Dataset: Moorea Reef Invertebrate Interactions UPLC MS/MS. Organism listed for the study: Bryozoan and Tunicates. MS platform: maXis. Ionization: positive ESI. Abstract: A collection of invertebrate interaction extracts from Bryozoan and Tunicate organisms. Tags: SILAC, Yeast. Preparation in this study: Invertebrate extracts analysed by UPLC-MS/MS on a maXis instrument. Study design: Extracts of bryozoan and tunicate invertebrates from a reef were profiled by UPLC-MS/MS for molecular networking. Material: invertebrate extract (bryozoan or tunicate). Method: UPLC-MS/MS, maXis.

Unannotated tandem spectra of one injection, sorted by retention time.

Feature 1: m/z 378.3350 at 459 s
378.3328 438
340.1339 438
336.1072 510
331.2044 418
329.1907 428
322.2580 459
312.1905 449
307.3631 449
305.1876 591
293.1781 489
236.9825 367
223.0419 408
221.0058 530
219.1705 377
209.1353 428
195.1148 500
179.0807 489
164.9834 367
163.0349 601
161.1256 438
153.0027 418
149.0140 449
148.1291 591
147.1165 999
131.9473 479
124.9998 540
118.9204 510
112.0347 520

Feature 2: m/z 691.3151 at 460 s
691.3122 999
551.5801 100
549.4847 145
418.5151 121
409.7522 117
403.2672 141
402.7646 145
397.3452 160
386.7294 141
380.3219 124
379.3243 169
365.2570 108
359.2309 106
353.2582 121
336.2239 106
325.2807 104
314.2842 97
311.2583 178
282.2779 106
255.0390 97
239.2397 119
226.9572 102
186.0787 102
184.0718 442
165.1674 126
157.1015 119
144.0759 113
115.0883 186

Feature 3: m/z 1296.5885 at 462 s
1259.4672 240
1197.2980 192
872.1522 279
816.5836 187
768.5879 187
767.5630 159
766.5626 264
759.5132 192
689.5079 240
679.4078 202
667.4128 178
666.5088 235
666.3804 178
664.4205 163
660.2910 408
659.4532 159
659.2814 999
648.1058 159
637.4760 183
637.2846 183
633.3447 274
583.5193 192
558.4221 216
546.3198 226
490.2644 168
428.0378 154
364.2741 163
184.0713 226

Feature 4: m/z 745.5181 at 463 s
703.4554 64
688.4741 51
667.5105 40
564.5269 41
563.5386 39
557.1960 37
474.4127 38
418.7762 37
416.2889 44
415.2454 53
403.1685 38
386.2774 98
385.2738 392
364.2671 79
352.7207 38
331.2646 39
331.2140 53
295.1537 57
266.2843 37
225.1652 38
207.9953 64
189.0207 42
185.0785 110
184.1091 37
184.0722 999
168.0791 64
163.1113 36
64.0371 40

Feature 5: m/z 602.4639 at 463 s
602.4622 999
600.4562 235
544.4015 196
540.4039 147
438.3163 132
437.1636 141
378.7803 156
374.1455 144
372.4163 132
357.3603 141
356.3471 165
331.2502 144
313.2039 162
302.3005 132
301.2846 135
300.2838 490
287.1783 153
284.2925 316
277.1887 178
275.1625 169
257.2677 156
257.0636 144
239.1894 196
211.1482 138
202.1197 138
183.1415 132
171.1226 132
123.0817 156

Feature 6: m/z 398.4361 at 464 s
398.4336 999
380.4210 61
337.1959 34
332.2173 35
331.2103 60
327.2729 35
314.3489 38
271.2274 33
271.0636 34
265.0782 37
263.1259 35
258.2799 38
252.1539 41
230.2461 148
228.2286 42
226.2558 34
225.1651 34
222.1904 35
219.9518 32
213.9114 40
192.0048 42
191.1074 60
189.0015 39
164.9964 40
151.1511 37
147.1172 244
143.9997 36
123.0773 42

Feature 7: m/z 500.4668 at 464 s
500.4655 999
474.2826 206
400.2981 201
396.0634 176
384.8937 168
345.1562 147
341.1806 218
337.6774 164
337.2025 218
329.2477 185
315.2169 235
303.1725 164
293.1887 235
284.2701 180
283.2611 609
281.0999 172
257.0316 264
249.1749 164
244.2253 306
227.1962 155
222.9293 176
214.2723 180
200.2006 302
180.1098 151
158.9619 147
157.1042 227
146.1197 189
145.1476 252

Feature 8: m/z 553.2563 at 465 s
553.2529 999
551.6224 173
551.3556 147
550.2546 158
535.2418 151
511.1899 192
482.2989 151
479.3376 158
478.2844 170
468.3106 245
464.3205 162
456.2003 143
438.3366 147
422.2099 166
398.2550 140
341.1826 207
330.0563 140
284.2884 166
280.2966 204
256.2586 294
253.1653 162
247.0912 219
223.1400 136
221.1508 170
207.1154 192
159.0069 196
147.1166 177
135.0566 204

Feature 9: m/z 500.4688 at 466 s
500.4652 945
482.5178 331
469.7881 235
457.2673 379
438.4990 289
413.8531 331
368.9426 277
362.8174 265
340.8424 349
339.2030 217
300.2805 259
284.2564 241
283.3149 229
283.2634 999
283.2279 253
262.2382 301
254.1442 325
244.2261 837
228.2014 235
226.9498 247
225.0993 397
201.2100 331
200.1978 746
168.9801 229
158.9646 343
148.0759 247
132.1050 253
107.0494 313

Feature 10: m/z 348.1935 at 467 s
338.3609 346
336.1401 504
335.1499 356
323.2171 425
317.1464 880
314.2744 445
305.0000 158
302.1860 574
290.1483 267
280.1766 435
279.1887 307
279.0890 326
245.1067 89
234.8948 406
229.9021 247
219.1736 999
217.9943 237
203.1401 504
191.8723 475
184.0710 406
179.1473 386
170.1169 326
161.0247 376
147.0756 346
125.0644 366

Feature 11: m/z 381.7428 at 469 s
379.3104 765
365.1512 459
363.3114 414
359.8760 486
357.2119 495
343.1855 405
341.1777 603
317.0486 540
313.1895 423
311.1900 396
308.1448 486
301.6953 414
284.1257 378
240.0340 504
237.2184 522
219.1883 369
211.0612 423
194.2435 369
184.0719 378
162.9461 396
157.1240 522
155.0788 396
147.1118 999
128.0605 522
123.1147 378
123.0330 387
111.1166 441
110.0729 468

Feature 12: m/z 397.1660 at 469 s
395.4446 597
395.2916 517
395.1888 459
372.1563 436
365.1496 539
361.2167 494
361.1864 459
357.1998 528
349.7568 620
336.2934 528
325.1926 781
321.2093 597
311.1969 539
310.8672 666
289.1599 494
263.1838 459
254.1442 436
224.9620 517
224.0769 528
221.0237 528
184.0737 448
179.1740 471
163.0179 528
162.9435 999
161.1308 609
148.0832 539
147.1125 815
98.9802 425

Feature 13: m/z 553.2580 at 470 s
553.2531 999
545.7709 218
507.3568 222
480.4008 186
464.3506 213
457.2716 195
449.1925 169
420.1853 200
419.1691 169
405.9766 169
395.2086 182
369.1605 164
367.1935 173
365.2272 186
341.1752 182
323.2083 200
319.1949 178
307.3459 182
303.9716 226
294.3169 164
276.6920 231
256.2609 391
245.1162 253
234.0554 240
226.9592 271
205.0197 169
178.0815 213
147.1142 209

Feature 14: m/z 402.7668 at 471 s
400.1383 126
394.2637 157
391.2483 148
348.1960 145
345.2221 126
345.0447 151
343.1871 148
342.1793 237
341.1805 999
337.2348 160
337.2025 250
331.2603 157
329.1929 142
311.1931 126
293.0418 136
285.1690 136
275.0234 139
268.2086 136
257.1233 139
256.2887 154
255.1755 185
252.1345 139
184.0719 305
151.0191 130
147.1165 126
105.0727 166
104.1106 145
73.8913 145

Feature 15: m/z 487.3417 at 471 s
484.3260 384
478.3189 375
469.3222 355
465.3364 423
454.1165 384
449.1710 423
435.2145 336
425.3048 394
422.7410 346
421.3027 317
411.3035 327
397.1638 298
389.2332 346
388.1974 365
368.2244 394
359.1873 288
351.9695 365
319.1945 346
314.3377 355
312.3239 999
265.2430 346
265.1393 307
256.2632 490
229.2329 327
193.1969 432
158.1152 442
137.9192 461
119.0896 384

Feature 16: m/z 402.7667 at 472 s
402.7630 163
400.3177 180
373.2262 166
366.1590 160
365.1359 173
360.8803 170
348.1916 206
344.1847 176
342.2502 160
342.1774 373
341.1776 999
335.1672 156
334.2648 163
298.3398 180
292.7901 183
282.2747 230
268.1633 166
260.1530 216
258.0240 160
254.1219 170
232.0938 160
219.1748 203
198.9677 153
184.0703 333
162.9384 163
148.1161 153
147.1166 156
104.1066 216

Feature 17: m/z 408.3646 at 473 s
408.3609 999
383.2640 224
379.3297 296
357.2189 229
352.2833 280
344.2216 219
341.1743 428
321.2067 275
315.1566 341
313.2176 229
309.1512 224
256.2603 224
228.9863 250
210.9659 260
195.1399 224
191.0357 229
185.0753 224
184.1034 219
184.0744 586
180.9595 270
172.1095 851
167.0465 326
152.0669 255
145.9177 245
135.1144 403
125.0030 347
121.1015 214
118.9204 245

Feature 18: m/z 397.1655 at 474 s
388.7586 456
379.2881 620
376.6541 456
372.1513 448
365.1432 405
360.3102 370
351.8022 491
347.2433 388
347.1841 396
336.3337 413
333.1786 396
315.1573 999
311.1870 431
302.1759 396
295.1946 405
276.9767 370
263.1227 431
244.1271 500
233.9977 379
204.1692 422
191.1075 887
184.0700 810
176.1096 465
173.0949 465
162.0081 500
147.1312 500
147.1142 586
101.0549 439

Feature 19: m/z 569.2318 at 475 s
569.2274 999
567.4066 184
566.4759 168
566.4026 164
566.3600 184
509.2313 192
466.6508 197
454.8293 176
432.2988 164
421.2910 176
402.7718 192
402.2861 209
401.9032 168
371.1504 156
368.1943 151
341.1768 217
329.1970 184
315.0156 156
279.2487 164
273.1172 168
262.0300 188
252.1316 168
228.2255 188
226.9533 172
225.1590 176
198.1354 172
189.1628 184
105.0708 151

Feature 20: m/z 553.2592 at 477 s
553.2551 999
551.2613 72
550.6234 65
547.5660 62
522.2488 62
507.3659 75
505.3206 77
402.7810 68
400.2621 68
384.2071 105
378.0874 62
366.0602 79
350.8924 67
330.2733 82
328.3242 74
288.0146 100
281.1765 105
258.9675 85
256.2605 692
222.9886 63
215.0065 67
185.1196 67
184.0735 95
173.1344 65
161.1333 72
149.0603 68
117.0926 80
105.1096 70

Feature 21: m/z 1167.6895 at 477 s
1080.8221 137
1066.5430 157
1038.5128 129
831.3242 129
814.5381 125
795.5486 141
790.5859 153
775.3978 161
746.5337 204
742.5664 176
691.3174 353
691.2372 168
686.5284 129
638.4249 125
637.4279 188
575.4130 121
558.5063 153
557.1816 133
556.2805 137
555.8209 149
555.2677 129
554.2502 215
554.1434 153
553.2555 999
533.2468 157
529.3224 129
462.3299 145
366.6617 121

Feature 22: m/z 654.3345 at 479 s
638.3749 261
638.3079 353
637.3156 359
595.3836 300
583.2484 411
582.2546 444
581.2353 999
515.3946 333
483.4750 294
477.4803 287
468.8793 255
465.0454 287
455.9756 255
448.3375 268
437.8291 340
403.7677 255
382.3810 274
360.3027 255
346.6580 255
339.1300 261
257.1675 287
240.1562 248
228.1715 327
221.1806 359
184.0750 444
183.2114 333
164.0219 255
108.0809 287

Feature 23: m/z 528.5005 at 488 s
528.4938 634
525.3120 123
524.7104 152
478.3190 126
466.4915 126
466.4584 131
464.3418 169
462.3244 123
459.3152 143
416.2762 126
408.3202 126
402.2817 123
399.7726 149
387.1755 143
341.1868 193
341.1398 134
328.1582 137
314.2039 123
284.2662 333
283.2640 505
272.2591 999
270.1560 178
255.2360 123
251.1187 155
239.0845 134
200.1983 120
176.9736 155
57.0075 131

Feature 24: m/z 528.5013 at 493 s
528.4987 999
526.4844 69
494.2841 65
480.2263 65
464.3615 93
402.7706 70
393.2830 83
376.1406 74
337.1941 75
311.2910 459
307.3737 66
300.2885 100
284.2615 185
284.1458 63
283.2642 477
283.1643 69
273.2640 102
272.2575 456
262.2308 122
258.3053 63
255.2306 126
252.1410 62
245.2323 74
244.2259 359
228.2312 148
184.2087 67
179.0728 74
132.1034 80

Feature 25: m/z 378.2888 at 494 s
359.2500 332
357.2433 150
349.2325 138
344.1921 301
342.2355 157
341.2987 366
341.2365 448
340.6552 150
331.2233 182
323.2185 225
304.9828 182
295.1910 298
271.2042 150
269.2360 160
261.8335 210
246.1618 348
245.1564 999
245.1130 160
223.1489 150
223.0705 320
223.0515 225
201.9583 144
185.1899 175
159.1123 147
149.0164 172
131.0006 157
112.0280 664
109.0964 132

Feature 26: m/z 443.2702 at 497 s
437.2041 129
413.8000 168
394.4308 136
377.2547 275
360.2523 394
359.2474 543
359.1943 158
342.2295 178
341.2353 999
341.1872 152
325.2227 152
323.2238 630
312.2922 191
308.1025 129
280.1597 149
276.6982 165
272.1611 149
260.2554 158
257.2735 133
256.2660 155
252.1432 152
241.1956 139
239.1735 136
226.2553 145
184.0654 171
177.9618 133
111.0452 178
107.0843 142

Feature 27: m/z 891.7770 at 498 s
888.4255 43
820.5954 64
697.4888 40
514.5361 41
513.1854 45
508.4600 105
507.5623 52
507.4557 317
506.4537 999
465.2505 43
408.3142 79
293.1711 48
288.9229 74
288.0918 40
267.1868 40
266.1692 71
250.1772 94
240.2051 46
236.1611 105
226.9530 52
222.1741 75
221.1757 96
220.1652 45
206.1567 47
200.2010 40
151.0946 45
140.1353 48
129.0571 42

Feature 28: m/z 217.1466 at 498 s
170.0079 344
160.1047 197
156.9568 229
156.8846 287
149.0101 344
145.0994 147
130.9993 999
112.9903 254
109.0963 344
98.9784 319
95.0873 319

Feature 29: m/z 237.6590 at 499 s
236.1228 331
235.1245 307
199.1247 343
167.0226 284
152.9584 296
150.0184 201
149.0129 922
131.0022 999
121.1014 272
121.0751 165
119.0006 254
112.9932 497
109.0984 213
108.8451 219
100.9888 301
99.1246 284
98.9722 230
59.9857 242

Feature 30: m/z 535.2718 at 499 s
535.2710 999
533.4540 177
533.3335 147
533.3033 126
532.8329 136
532.4932 150
511.0726 160
509.5989 174
507.2777 140
506.2325 126
503.3546 119
496.2491 126
489.2688 136
476.4067 126
476.3112 133
470.2578 119
467.4240 157
448.2231 194
443.2555 133
394.8564 191
330.8443 147
268.2608 160
252.1408 235
251.1281 177
221.1093 130
186.9887 157
160.1264 157
105.0707 140

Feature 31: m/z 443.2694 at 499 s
422.3281 304
377.2588 263
360.7440 321
342.2557 327
342.2279 298
341.2356 999
324.2227 350
323.2255 894
300.9597 345
274.2390 292
274.1633 298
257.1492 251
256.2711 245
245.1440 240
232.1088 245
229.2345 298
212.9841 292
211.9491 286
209.0490 275
201.8423 263
200.2104 269
184.2086 269
184.0672 403
161.0246 263
156.1730 298
149.0140 263
135.1166 304
119.0831 275

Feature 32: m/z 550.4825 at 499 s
550.4810 811
548.4221 145
547.3306 141
534.2374 159
505.2976 148
476.2331 145
475.2093 152
427.2555 257
425.1737 195
402.2777 170
401.2970 174
399.7167 192
394.8920 148
380.2792 166
362.3400 152
343.1558 174
322.1187 228
320.9061 148
307.2201 221
299.1922 138
272.2606 192
245.2279 282
244.2245 999
244.1702 148
194.1990 166
184.0709 148
124.0410 170
121.1036 156

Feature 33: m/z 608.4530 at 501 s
608.4473 999
606.2739 174
591.5530 152
576.4910 166
492.3442 152
483.2249 155
467.2561 148
439.3178 211
430.3155 192
419.2679 196
388.2509 163
380.4187 148
377.2674 159
368.2053 192
334.3081 141
300.2182 152
292.8954 137
283.2847 137
279.2716 144
267.1185 144
256.1390 178
252.2260 170
210.9686 185
192.9454 196
181.0770 185
175.1499 141
124.9931 159
107.0843 166

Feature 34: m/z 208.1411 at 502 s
189.1379 422
149.0090 536
147.1140 237
142.0655 433
134.9963 206
131.0007 999
124.0697 453
112.9860 299
100.9887 422
98.9761 453

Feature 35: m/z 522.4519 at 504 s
477.4330 385
462.3329 278
454.2001 293
447.4017 264
411.3228 278
410.3238 478
410.3179 300
409.3297 400
382.2922 999
381.2905 435
335.2721 307
334.2727 549
315.1030 321
309.2764 378
261.9488 378
249.1428 264
247.0938 364
241.1892 342
240.1930 578
239.1856 407
223.0979 271
212.1647 542
209.1839 400
195.9627 364
185.0759 335
184.0794 507
183.0924 357
123.0460 321

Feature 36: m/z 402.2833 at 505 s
402.2787 999
399.2788 269
393.2776 406
359.2113 258
357.2680 285
342.1758 247
341.3669 241
341.2236 252
341.1745 538
334.2895 269
330.8871 241
305.3191 236
297.1757 247
288.1758 236
279.1715 335
274.1595 236
261.3054 285
258.0394 252
252.1667 335
252.1451 483
247.1626 329
208.0003 252
191.1095 247
184.0735 577
166.0451 258
162.9471 373
151.1115 241
102.0889 230

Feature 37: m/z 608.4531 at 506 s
608.4440 999
593.4373 62
555.4397 52
553.1358 62
543.4580 51
496.8378 53
468.4430 48
444.0676 52
438.7147 56
418.2459 51
402.7640 47
394.0342 51
368.8998 73
367.1904 47
359.1850 48
341.1135 79
338.2615 51
331.2310 62
320.2575 47
284.2961 88
283.2574 47
270.1565 68
257.2701 75
243.1391 75
233.1793 59
195.7707 62
184.0734 63
123.1144 51

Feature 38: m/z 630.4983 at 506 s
630.4918 999
627.9138 107
622.1303 111
602.3714 100
565.1285 88
468.7832 100
446.1909 136
361.3104 117
356.3484 86
341.2898 77
329.3369 98
328.3558 178
328.3184 641
328.2838 88
293.1402 163
288.9195 163
284.2851 86
270.1728 86
249.1836 77
245.1063 90
231.7783 88
220.9327 119
202.8747 82
184.0842 94
132.0990 109
107.0863 90
92.0686 77
72.0985 113

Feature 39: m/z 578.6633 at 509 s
578.6570 999
576.4515 78
575.4204 76
533.2999 78
464.3061 80
429.2136 89
419.1530 87
407.6561 109
402.2807 96
392.3103 109
381.2834 87
375.8501 89
365.8838 102
329.2030 80
301.1902 96
289.1116 76
242.9063 89
226.9544 76
223.1036 91
213.7505 87
212.9981 87
195.1142 104
185.1379 117
159.0415 135
150.0911 93
130.0937 89
123.0393 85
100.1150 100

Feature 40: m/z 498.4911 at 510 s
484.3792 93
479.3365 122
435.1890 104
379.1739 129
312.2967 247
311.2932 999
305.1557 122
300.8833 91
298.2704 109
289.1356 120
284.3061 147
283.2621 598
270.2789 100
270.2414 127
269.2444 236
256.2627 326
242.2450 394
236.1469 104
235.0021 118
228.2308 199
226.9540 111
222.9494 120
214.2221 181
201.9522 102
158.9599 161
144.0947 100
122.0771 91
76.0854 91

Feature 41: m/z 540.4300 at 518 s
540.4229 999
538.9090 119
537.2481 110
483.3943 107
458.9259 107
451.0181 110
417.2616 171
405.2621 102
398.6705 105
397.3373 113
395.4879 136
382.2938 102
366.3138 102
312.3302 122
309.2551 151
303.1816 119
288.2633 136
285.2960 102
284.2856 247
271.2197 102
257.2667 99
256.2620 107
251.0139 105
242.9187 99
212.2411 134
184.0814 102
183.1433 107
150.9696 99

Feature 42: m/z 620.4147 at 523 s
620.4160 999
617.4352 219
617.3066 154
587.8871 194
587.4146 159
586.3545 249
580.6804 199
506.6964 308
498.3188 184
432.8058 179
420.2733 273
406.9052 169
404.3215 288
402.7833 194
385.3915 253
373.3439 219
333.1699 164
314.1006 159
312.2562 194
289.2806 263
284.2855 204
249.1581 214
231.1454 259
226.9493 169
210.1252 278
175.1336 194
137.1351 234
136.0889 159

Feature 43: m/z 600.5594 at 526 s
600.5560 999
598.8828 186
598.3998 306
597.8486 87
541.3493 83
538.5056 179
528.5241 85
468.3517 90
439.4223 81
428.3278 79
413.2366 85
345.1803 92
314.3226 77
312.3264 88
301.2951 101
301.2003 79
300.2845 129
299.1740 81
285.2944 79
284.3066 87
257.2705 114
256.3006 79
256.2599 182
235.1694 87
225.1610 96
135.1138 90
117.0835 98
103.9804 81

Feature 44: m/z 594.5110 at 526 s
592.4109 124
562.3695 127
454.3481 130
443.8027 167
429.3245 145
426.3156 529
426.2063 118
419.3155 124
407.3145 121
404.8055 118
379.3321 127
379.2972 133
334.2744 167
329.2352 133
315.0353 136
313.2584 167
312.2921 124
312.2473 999
311.2398 368
268.2582 152
248.1888 136
247.1371 114
197.0832 130
184.2052 179
173.1467 127
164.1103 155
125.0950 139
124.0827 124

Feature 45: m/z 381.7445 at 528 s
379.3398 224
361.2000 730
347.1935 218
345.2394 243
344.2019 602
343.2330 211
343.1933 999
343.0551 263
341.1201 288
322.1318 237
315.2189 256
309.1704 230
282.2783 256
267.1859 307
239.1728 199
213.0733 205
208.1290 397
184.0718 858
172.9504 314
169.8284 237
166.0576 263
159.1141 359
158.9712 333
151.1088 282
147.1160 237
141.0948 275
118.9240 359
109.0959 327

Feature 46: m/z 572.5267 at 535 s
572.5273 999
570.5411 166
570.4368 123
570.3513 104
524.4955 95
441.6776 111
429.2842 95
412.4091 95
405.3428 215
399.7043 118
391.2754 92
343.2143 111
312.3029 95
311.2938 151
302.2962 92
302.1717 97
290.3138 104
285.2695 123
283.2652 196
274.1003 104
254.2483 114
242.2453 166
209.9441 102
150.1010 92
148.0878 95
145.0969 92
125.1309 154
121.1012 97

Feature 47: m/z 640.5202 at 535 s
640.5132 999
638.6109 79
637.4742 82
637.3573 92
597.1353 57
583.4310 59
567.3010 82
551.8316 69
430.8393 69
427.2591 59
420.2619 75
402.4568 59
362.9304 57
343.3322 85
340.2728 94
339.3415 129
338.3375 352
329.1674 60
313.1995 61
311.2932 72
297.1848 94
285.1754 59
279.1716 63
277.1978 66
253.1585 77
186.1788 69
159.1120 66
93.0713 56

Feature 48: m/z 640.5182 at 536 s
640.5138 999
638.4893 58
637.4771 85
636.4999 60
626.9169 65
622.5006 54
619.4938 62
581.2853 61
504.7292 54
501.3923 66
477.3268 57
440.7917 54
417.7944 62
393.2883 62
393.0871 81
341.1869 61
339.3455 122
338.3426 519
335.3158 53
327.2395 60
314.2209 65
311.2909 94
226.9486 68
201.1334 57
199.1468 60
195.1161 57
151.1262 53
78.9589 58

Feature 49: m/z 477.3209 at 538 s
475.4207 305
475.2906 206
475.0825 236
474.3675 267
461.3367 267
432.8600 336
422.3394 320
418.2963 336
417.3796 259
417.2658 244
406.8093 259
400.2608 381
367.1939 404
365.1839 320
352.9770 282
347.7315 275
317.2318 359
293.9135 244
262.9378 359
262.1644 282
251.1275 275
227.0874 343
211.1444 297
197.1337 343
191.1754 259
171.0621 694
159.0391 259
153.0540 999

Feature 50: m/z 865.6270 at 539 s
865.6268 938
826.2819 356
812.1639 374
809.5303 408
807.4943 339
802.5468 782
775.5388 339
743.4797 695
742.4659 374
729.5051 391
709.3824 365
685.2391 348
665.3970 443
664.3149 408
644.2964 339
434.3548 339
424.2830 452
413.2651 478
370.8808 330
364.2610 382
288.9188 339
256.2657 417
250.1134 330
223.1719 417
221.1530 348
197.1420 339
184.0720 999
58.0331 356

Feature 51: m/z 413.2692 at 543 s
410.4596 477
367.1859 351
343.2025 378
342.1826 378
341.1712 432
295.2390 441
290.3301 486
281.2293 387
247.0621 432
243.1759 351
241.7389 333
213.1576 504
211.1442 387
211.0950 351
202.1328 333
191.1779 387
189.0189 837
184.0765 450
183.1163 423
171.1087 486
171.0047 387
164.1918 378
162.9556 360
157.0989 999
133.9074 423
119.0849 378
111.1162 378
107.0860 396
